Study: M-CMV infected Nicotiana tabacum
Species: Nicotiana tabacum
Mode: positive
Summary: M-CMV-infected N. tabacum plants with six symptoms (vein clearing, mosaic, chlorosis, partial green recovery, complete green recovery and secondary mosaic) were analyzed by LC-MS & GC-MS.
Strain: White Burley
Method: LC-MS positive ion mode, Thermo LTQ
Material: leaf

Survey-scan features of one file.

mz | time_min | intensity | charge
209.1 | 2.25 | 8.2e5 | -
414.1 | 2.25 | 1.7e5 | 1
409.0 | 2.26 | 3.3e5 | 1
205.1 | 2.27 | 2.9e6 | 1
227.1 | 2.27 | 6.5e4 | 1
316.3 | 2.27 | 3.5e5 | 1
265.2 | 2.28 | 4.7e4 | 1
298.2 | 2.29 | 1.0e5 | 1
96.1 | 2.30 | 2.6e5 | -
442.1 | 2.30 | 6.9e4 | -
295.1 | 2.30 | 5.2e4 | -
130.1 | 2.32 | 4.4e5 | 1
301.2 | 2.33 | 5.9e4 | -
300.4 | 2.33 | 1.4e5 | -
545.2 | 2.33 | 4.8e4 | 1
318.2 | 2.37 | 6.1e4 | 1
295.0 | 2.40 | 4.7e4 | -
374.1 | 2.45 | 5.0e4 | 1
371.9 | 2.47 | 3.3e5 | 1
355.1 | 2.47 | 3.1e5 | 1
193.1 | 2.47 | 9.0e4 | -
377.3 | 2.47 | 8.1e4 | 1
731.0 | 2.47 | 6.9e4 | -
726.0 | 2.47 | 5.1e4 | -
114.0 | 2.53 | 2.7e5 | 1
300.2 | 2.53 | 6.6e4 | -
304.1 | 2.54 | 1.0e5 | 1
318.0 | 2.56 | 4.2e5 | 1
323.2 | 2.56 | 1.4e5 | 1
199.0 | 2.61 | 6.1e4 | -
197.1 | 2.62 | 7.0e5 | -
198.1 | 2.62 | 2.1e5 | -
196.0 | 2.62 | 1.5e5 | -
404.0 | 2.63 | 7.3e4 | 1
450.2 | 2.63 | 1.1e5 | 1
169.1 | 2.64 | 2.8e6 | -
170.1 | 2.64 | 6.6e5 | 1
191.1 | 2.64 | 3.2e5 | -
359.1 | 2.64 | 1.6e5 | -
187.1 | 2.64 | 1.6e5 | -
360.1 | 2.64 | 8.9e4 | 1
192.1 | 2.64 | 8.2e4 | -
168.1 | 2.65 | 4.4e5 | -
375.0 | 2.65 | 4.8e4 | -
190.1 | 2.65 | 4.8e4 | -
185.1 | 2.67 | 1.0e7 | 1
369.0 | 2.67 | 1.8e6 | 1
207.1 | 2.67 | 9.2e5 | 1
391.0 | 2.67 | 7.6e5 | 1
368.2 | 2.67 | 6.6e5 | -
201.9 | 2.67 | 5.0e5 | 1
390.2 | 2.67 | 2.3e5 | -
623.1 | 2.67 | 1.6e5 | 1
201.2 | 2.67 | 1.2e5 | -
606.2 | 2.67 | 7.4e4 | 1
258.0 | 2.67 | 5.4e4 | -
591.2 | 2.67 | 4.8e4 | 1
367.3 | 2.67 | 6.9e4 | -
184.2 | 2.68 | 4.6e5 | -
206.2 | 2.68 | 5.0e4 | -
347.3 | 2.69 | 6.2e4 | 1
357.5 | 2.69 | 5.7e4 | 1
195.9 | 2.72 | 8.2e4 | -
344.3 | 2.72 | 6.9e4 | 1
95.5 | 2.74 | 9.6e4 | -
400.9 | 2.76 | 1.9e5 | -
439.4 | 2.76 | 9.0e4 | 1
499.3 | 2.76 | 7.0e4 | 1
200.1 | 2.77 | 2.4e7 | 1
202.1 | 2.77 | 7.3e6 | 1
398.8 | 2.77 | 6.0e5 | 1
478.0 | 2.77 | 1.1e5 | 1
401.9 | 2.77 | 8.9e4 | -
272.8 | 2.77 | 7.4e4 | -
224.1 | 2.77 | 5.9e4 | -
231.9 | 2.77 | 4.8e4 | -
222.1 | 2.77 | 1.4e5 | 1
331.2 | 2.77 | 5.9e4 | 1
853.9 | 2.77 | 4.7e4 | -
398.1 | 2.78 | 5.8e4 | -
419.4 | 2.79 | 5.7e4 | 1
430.4 | 2.80 | 5.3e4 | 1
169.1 | 2.83 | 1.4e5 | -
370.1 | 2.84 | 6.0e4 | -
312.1 | 2.84 | 5.6e4 | 1
257.2 | 2.85 | 5.3e4 | 1
252.1 | 2.85 | 5.1e4 | 1
420.2 | 2.86 | 3.5e5 | 1
219.1 | 2.86 | 1.4e5 | 1
425.3 | 2.86 | 1.4e5 | 1
288.1 | 2.88 | 2.7e5 | 1
293.2 | 2.88 | 1.1e5 | 1
388.3 | 2.89 | 5.8e4 | 1
84.0 | 2.89 | 4.6e4 | -
95.9 | 2.90 | 1.8e5 | -
700.1 | 2.90 | 6.5e4 | 1
312.2 | 2.91 | 6.7e4 | -
217.2 | 2.92 | 2.6e5 | 1
377.2 | 2.96 | 8.6e4 | 1
246.0 | 2.98 | 6.9e6 | 1
